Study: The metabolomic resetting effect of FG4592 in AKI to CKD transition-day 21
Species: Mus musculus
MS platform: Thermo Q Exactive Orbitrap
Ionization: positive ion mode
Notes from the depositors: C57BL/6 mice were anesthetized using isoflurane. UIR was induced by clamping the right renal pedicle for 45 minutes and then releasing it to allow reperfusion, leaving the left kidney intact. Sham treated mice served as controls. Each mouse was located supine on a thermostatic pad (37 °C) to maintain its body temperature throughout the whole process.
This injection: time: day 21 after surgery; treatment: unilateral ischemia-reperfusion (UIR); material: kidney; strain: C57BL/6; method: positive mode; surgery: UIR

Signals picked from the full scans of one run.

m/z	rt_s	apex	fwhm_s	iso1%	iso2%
219.2	683	1.1e6	6	-	-
128.1	683	9.3e5	23	-	-
158.1	683	4.4e5	26	18	-
122.1	683	2.2e5	110	-	-
132.1	685	2.8e6	10	7	-
137.0	685	2.2e6	64	-	-
144.1	685	1.3e6	15	-	-
356.3	685	8.7e5	6	-	-
127.1	685	6.0e5	8	-	-
146.1	685	4.9e5	151	-	-
316.3	685	3.3e5	9	-	-
150.1	685	3.2e5	8	-	-
152.1	685	2.5e5	15	-	-
118.1	686	3.6e6	11	11	-
171.1	686	2.1e6	18	11	-
306.2	686	1.5e6	5	-	-
126.1	686	6.1e5	68	13	-
144.1	686	5.2e5	29	-	-
150.1	686	4.1e5	32	-	-
128.1	686	3.5e5	18	-	-
160.1	686	2.7e5	115	-	-
132.1	688	2.6e6	8	-	-
286.2	688	8.8e5	6	-	-
110.5	688	4.9e5	9	-	-
129.1	688	3.5e5	32	-	-
286.7	688	2.9e5	6	-	-
100.1	688	2.7e5	15	-	-
117.1	688	2.2e5	11	-	-
267.1	688	2.1e5	8	-	-
312.2	689	1.0e6	8	26	-
155.1	689	9.3e5	6	-	-
244.2	689	6.5e5	5	-	-
323.7	689	4.8e5	8	-	-
353.2	689	3.3e5	16	-	-
206.1	689	2.7e5	35	-	-
676.3	689	2.3e5	11	-	-
132.1	691	4.2e5	6	-	-
112.0	692	1.2e6	6	-	-
778.4	692	6.1e5	6	-	-
199.2	692	5.0e5	20	14	-
174.1	692	2.9e5	18	-	-
803.4	692	2.8e5	6	-	-
100.1	692	2.5e5	28	-	-
391.3	694	7.3e5	18	-	-
304.3	694	2.6e5	10	-	-
168.1	694	1.9e5	21	-	-
172.1	694	1.8e5	8	-	-
596.3	695	2.2e5	8	-	-
596.8	695	2.2e5	8	-	-
518.3	695	2.0e5	20	-	-
179.1	695	1.8e5	57	-	-
419.2	697	9.6e5	6	-	-
454.2	697	4.3e5	6	-	-
187.1	697	3.0e5	14	-	-
271.1	697	2.5e5	9	-	-
413.2	699	1.7e6	6	22	-
111.1	699	5.3e5	26	-	-
199.2	699	4.9e5	11	-	-
567.3	699	4.1e5	6	-	-
373.2	699	3.8e5	8	-	-
274.2	699	3.5e5	6	-	-
297.3	699	2.7e5	26	-	-
181.0	700	6.7e5	26	21	-
114.1	700	4.4e5	26	-	-
119.1	700	3.0e5	24	-	-
130.1	702	6.0e5	6	-	-
316.3	702	5.2e5	17	-	-
107.1	702	5.1e5	41	-	-
158.1	702	5.0e5	26	-	-
286.2	702	4.7e5	6	-	-
237.2	702	2.9e5	11	-	-
144.1	703	2.6e6	7	11	-
171.1	703	2.0e6	23	8	-
198.2	703	1.2e6	7	-	-
123.1	703	1.1e6	32	-	-
101.1	703	9.8e5	28	-	-
180.2	703	8.7e5	4	-	-
289.2	703	5.1e5	4	-	-
223.1	703	5.0e5	144	-	-
324.2	703	4.0e5	16	-	-
129.1	703	3.7e5	15	-	-
128.1	703	3.3e5	28	-	-
209.1	703	2.3e5	9	-	-
137.1	703	2.0e5	60	-	-
282.2	703	1.9e5	15	-	-
211.1	703	1.9e5	34	-	-
831.4	705	1.8e6	6	57	-
227.2	705	1.4e6	7	15	-
199.2	705	4.9e5	15	-	-
133.1	705	2.3e5	29	-	-
463.1	705	2.1e5	6	-	-
130.1	706	6.3e5	28	-	-
114.1	706	4.3e5	18	-	-
117.1	706	2.4e5	25	-	-
114.1	708	1.4e6	9	-	-
315.1	708	1.2e6	6	-	-
151.1	708	7.0e5	43	-	-
199.2	708	4.9e5	15	-	-
141.1	708	4.3e5	26	-	-
110.5	708	4.1e5	25	-	-
156.0	708	3.6e5	90	-	-
99.1	708	2.2e5	10	-	-
149.1	708	2.2e5	46	-	-
172.2	708	2.1e5	10	-	-
162.1	708	2.0e5	67	-	-
132.1	709	2.5e6	15	-	-
144.1	709	5.8e5	22	-	-
257.3	709	5.1e5	18	-	-
158.1	709	4.5e5	23	-	-
132.1	709	4.4e5	35	-	-
198.0	709	3.3e5	14	-	-
181.1	709	2.2e5	12	-	-
207.1	709	2.0e5	14	-	-
260.3	711	2.0e6	5	-	-
140.1	711	9.0e5	26	-	-
268.2	711	8.8e5	6	-	-
301.7	711	7.0e5	6	-	-
337.2	711	6.8e5	8	19	-
230.6	711	4.6e5	6	-	-
174.1	711	3.0e5	25	-	-
302.2	711	2.1e5	8	-	-
559.3	712	6.8e5	5	-	-
518.3	712	4.8e5	26	25	-
141.1	712	4.5e5	9	-	-
508.4	712	3.4e5	26	-	-
237.2	712	3.0e5	23	-	-
112.5	712	2.5e5	12	-	-
184.1	712	2.4e5	8	-	-
183.1	712	2.1e5	23	-	-
185.1	712	2.0e5	12	-	-
168.1	712	1.9e5	29	-	-
526.3	714	3.6e5	11	-	-
195.1	714	2.3e5	11	-	-
246.2	714	1.9e5	24	-	-
697.3	715	3.7e6	6	43	-
486.3	715	1.5e6	6	-	-
843.4	715	1.3e6	6	-	-
114.1	715	1.3e6	14	-	-
413.2	715	1.2e6	6	-	-
144.1	715	1.1e6	6	-	-
212.0	715	9.8e5	5	-	-
807.4	715	9.3e5	6	-	-
763.4	715	9.2e5	6	46	-
304.3	715	8.7e5	5	-	-
617.4	715	5.7e5	6	-	-
373.2	715	4.7e5	6	-	-
345.2	715	4.0e5	5	-	-
309.1	715	3.9e5	5	-	-
98.1	715	3.0e5	162	-	-
188.1	715	2.2e5	69	-	-
704.4	715	2.0e5	15	-	-
405.3	715	1.9e5	9	-	-
232.2	717	9.7e5	5	-	-
123.1	717	9.0e5	11	-	-
230.2	717	3.9e5	6	26	-
184.2	717	3.3e5	8	-	-
393.2	717	2.6e5	8	-	-
117.1	717	1.9e5	24	-	-
270.1	718	1.7e6	8	18	16
128.1	718	9.0e5	39	-	-
236.2	718	8.9e5	8	-	-
130.1	718	5.7e5	6	-	-
274.3	718	3.7e5	8	-	-
341.3	718	2.3e5	26	-	-
169.1	718	2.3e5	50	-	-
139.1	718	2.2e5	14	-	-
822.4	718	2.1e5	15	-	-
163.0	720	3.5e6	6	8	-
434.3	720	1.6e6	6	25	-
246.2	720	1.5e6	12	12	-
140.1	720	9.1e5	18	-	-
114.1	720	4.4e5	33	-	-
129.1	720	4.2e5	20	-	-
195.1	720	4.2e5	6	-	-
164.0	720	3.8e5	8	-	-
152.1	720	2.2e5	40	-	-
102.1	722	2.0e6	5	7	-
111.0	722	1.0e6	6	-	-
438.3	722	9.0e5	43	-	-
391.3	722	7.4e5	9	-	-
526.3	722	5.4e5	9	-	-
144.1	722	5.2e5	38	-	-
110.5	722	4.3e5	15	-	-
351.2	722	3.2e5	8	-	-
167.1	722	2.3e5	8	-	-
171.1	723	1.9e6	8	-	-
335.2	723	1.3e6	6	-	-
427.3	723	1.1e6	6	24	-
358.2	723	8.8e5	5	-	-
317.2	723	6.4e5	8	-	-
348.3	723	6.1e5	6	27	-
139.0	723	6.1e5	20	-	-
480.3	723	5.6e5	52	-	-
167.0	723	5.0e5	23	-	-
141.1	723	4.7e5	21	-	-
150.1	723	4.3e5	23	-	-
123.0	723	3.9e5	18	-	-
174.1	723	3.3e5	40	-	-
524.3	723	2.2e5	11	-	-
139.1	725	1.7e6	5	-	-
181.0	725	9.3e5	8	15	11
158.1	725	5.2e5	39	-	-
233.1	725	4.1e5	11	-	-
224.1	725	3.6e5	12	-	-
119.1	725	2.4e5	23	-	-
353.2	725	2.1e5	8	-	-
130.1	726	6.4e5	12	-	-
390.1	726	5.0e5	8	-	-
300.3	726	4.6e5	8	-	-
255.1	726	3.5e5	8	-	-
296.1	726	2.8e5	9	-	-
221.1	726	2.3e5	14	-	-
388.1	726	2.3e5	6	-	-
436.2	728	2.8e6	6	-	-
209.1	728	2.2e6	5	-	-
171.1	728	1.9e6	6	-	-
441.2	728	1.3e6	6	26	-
339.2	728	8.2e5	8	-	-
297.3	728	7.5e5	38	15	-
199.2	728	5.5e5	23	-	-
135.1	728	3.2e5	9	-	-
337.3	728	2.3e5	11	-	-
130.2	728	2.0e5	17	-	-
318.3	729	2.5e6	6	-	-
101.1	729	2.0e6	27	-	-
114.1	729	1.4e6	10	-	-
166.1	729	1.2e6	11	-	-
438.3	729	1.0e6	30	25	-
128.1	729	8.9e5	6	-	-
466.3	729	5.0e5	8	-	-
107.1	729	4.8e5	40	-	-
81.4	729	3.9e5	5	-	-
489.2	729	2.7e5	6	-	-
190.0	731	2.8e6	131	13	-
498.3	731	9.0e5	47	28	-
122.5	731	7.0e5	21	-	-
351.2	731	3.9e5	6	-	-
130.5	731	3.7e5	6	-	-
100.1	731	2.6e5	43	-	-
156.0	731	2.1e5	38	-	-
384.3	732	2.2e6	23	29	-
102.1	732	2.1e6	35	5	-
159.0	732	1.2e6	43	-	-
185.0	732	9.0e5	40	-	-
339.2	732	8.0e5	10	-	-
99.5	732	3.3e5	33	-	-
206.1	732	2.9e5	23	-	-
174.2	732	2.7e5	10	-	-
163.1	732	2.3e5	9	-	-
226.2	732	2.1e5	10	-	-
110.1	732	1.8e5	10	-	-
274.3	734	3.4e6	7	-	-
458.3	734	2.1e6	4	-	-
485.3	734	2.0e6	7	-	-
288.3	734	1.8e6	6	-	-
114.1	734	5.2e5	32	-	-
98.1	734	3.4e5	15	-	-
119.1	734	2.8e5	16	-	-
126.1	735	5.8e5	19	-	-
129.1	735	5.5e5	13	-	-
141.1	735	3.9e5	9	-	-
150.1	735	3.9e5	17	-	-
121.0	735	3.8e5	170	-	-
128.1	735	3.7e5	9	-	-
520.3	735	3.1e5	20	-	-
481.3	735	2.1e5	44	-	-
104.1	737	1.2e6	46	-	-
94.0	737	8.7e5	32	-	-
123.0	737	3.5e5	23	-	-
140.1	737	3.5e5	21	-	-
155.0	738	3.3e6	9	-	-
288.3	738	1.9e6	4	-	-
524.4	738	1.4e6	20	-	-
166.1	738	1.3e6	10	-	-
156.1	738	1.0e6	38	-	-
92.7	738	8.0e5	6	-	-
110.5	738	6.5e5	10	-	-
284.3	738	5.6e5	66	-	-
89.5	738	5.4e5	52	-	-
121.0	738	4.4e5	16	-	-
164.1	738	3.5e5	18	-	-
120.1	740	9.0e5	15	-	-
356.3	740	6.0e5	7	39	-
199.1	740	4.8e5	12	-	-
108.0	740	2.3e5	16	-	-
450.4	741	2.7e6	9	-	-
186.2	741	1.6e6	5	-	-
469.3	741	1.5e6	9	28	-
114.1	741	1.2e6	18	-	-
136.1	741	9.3e5	11	-	-
423.3	741	7.4e5	8	-	-
130.1	741	7.2e5	27	-	-
151.1	741	7.0e5	35	-	-
338.2	741	7.0e5	5	-	-
244.3	741	6.5e5	8	-	-
121.1	741	4.0e5	12	-	-
183.0	741	4.0e5	6	-	-
103.1	741	1.9e5	14	-	-
472.3	743	3.6e6	8	39	-
155.0	743	3.0e6	6	9	-
166.1	743	1.2e6	11	-	-
104.1	743	1.1e6	20	-	-
546.4	743	8.9e5	8	-	-
142.0	743	8.6e5	9	-	-
126.1	743	6.0e5	53	-	-
129.1	743	5.0e5	6	-	-
198.1	743	4.3e5	9	-	-
187.0	743	4.2e5	12	-	-
181.0	744	1.5e6	9	-	-
132.1	744	5.4e5	29	-	-
209.1	744	4.1e5	8	-	-
125.1	744	2.4e5	9	-	-
263.2	744	2.1e5	35	-	-
152.1	744	1.8e5	17	-	-
526.3	746	2.4e6	9	24	7
341.3	746	1.9e6	8	23	-
171.1	746	1.8e6	11	12	-
219.2	746	1.7e6	6	-	-
166.1	746	1.3e6	17	18	-
156.1	746	1.3e6	11	-	-
142.0	746	1.2e6	35	-	-
310.2	746	9.3e5	5	-	-
451.4	746	7.7e5	8	-	-
199.2	746	5.3e5	8	-	-
167.0	746	3.6e5	8	-	-
539.3	746	2.8e5	14	-	-
333.3	746	2.8e5	11	-	-
314.2	746	2.3e5	9	-	-
100.5	746	2.1e5	24	-	-
466.3	746	2.0e5	11	-	-
356.3	746	1.9e5	8	-	-
118.1	747	3.3e6	9	-	-
280.2	747	3.1e6	15	9	-
132.1	747	2.4e6	18	6	-
205.1	747	2.0e6	55	-	-
137.0	747	1.8e6	15	18	26
254.2	747	1.1e6	8	-	-
136.1	747	1.0e6	6	-	-
458.2	747	1.0e6	6	-	-
127.0	747	9.4e5	174	-	-
508.4	747	9.3e5	12	28	-
391.3	747	8.4e5	32	-	-
199.2	747	6.6e5	27	-	-
141.1	747	4.8e5	12	-	-
317.3	747	4.2e5	11	-	-
129.1	747	3.9e5	11	-	-
160.1	747	2.7e5	18	-	-
467.3	747	2.6e5	6	-	-
165.1	747	1.9e5	20	-	-
524.4	749	3.2e6	15	24	-
116.1	749	2.3e6	32	-	-
526.3	749	2.2e6	5	-	-
546.4	749	1.8e6	11	19	-
302.3	749	1.7e6	6	-	-
345.2	749	1.5e6	5	-	-
781.6	749	1.5e6	17	-	-
309.1	749	1.1e6	5	-	-
111.0	749	1.1e6	6	-	-
236.2	749	1.1e6	6	-	-
482.4	749	1.0e6	34	20	-
323.1	749	8.8e5	6	-	-
255.1	749	8.0e5	6	-	-
129.1	749	5.9e5	6	-	-
228.2	749	5.9e5	8	-	-
444.2	749	5.6e5	5	-	-
570.4	749	4.9e5	11	37	-
237.1	749	4.6e5	8	-	-
638.4	749	4.4e5	9	33	-
224.1	749	4.1e5	15	-	-
188.1	749	4.0e5	12	-	-
308.2	749	3.4e5	11	-	-
846.4	749	3.3e5	11	-	-
507.2	749	2.9e5	6	-	-
99.1	749	2.7e5	11	-	-
186.1	749	2.7e5	14	-	-
185.1	749	2.3e5	26	-	-
226.2	749	2.1e5	6	-	-
544.3	749	2.0e5	12	-	-
183.1	749	2.0e5	24	-	-
182.1	749	1.8e5	15	-	-
288.3	750	3.4e6	15	-	-
288.3	750	1.5e6	14	-	-
130.1	750	6.1e5	18	-	-
158.1	750	5.5e5	24	-	-
114.1	750	4.9e5	37	-	-
313.3	750	3.9e5	31	-	-
187.1	750	3.4e5	38	-	-
485.3	750	2.8e5	12	-	-
388.3	750	2.8e5	6	-	-
344.3	750	2.5e5	9	-	-
162.1	750	2.4e5	62	-	-
155.0	752	3.3e6	14	-	-
400.3	752	8.4e5	9	-	-
127.0	752	8.3e5	108	-	-
570.3	752	6.6e5	17	28	-
337.2	752	4.9e5	6	-	-
143.0	752	4.1e5	11	-	-
287.1	752	2.7e5	29	-	-
299.1	752	2.5e5	12	-	-
211.1	752	2.4e5	18	-	-
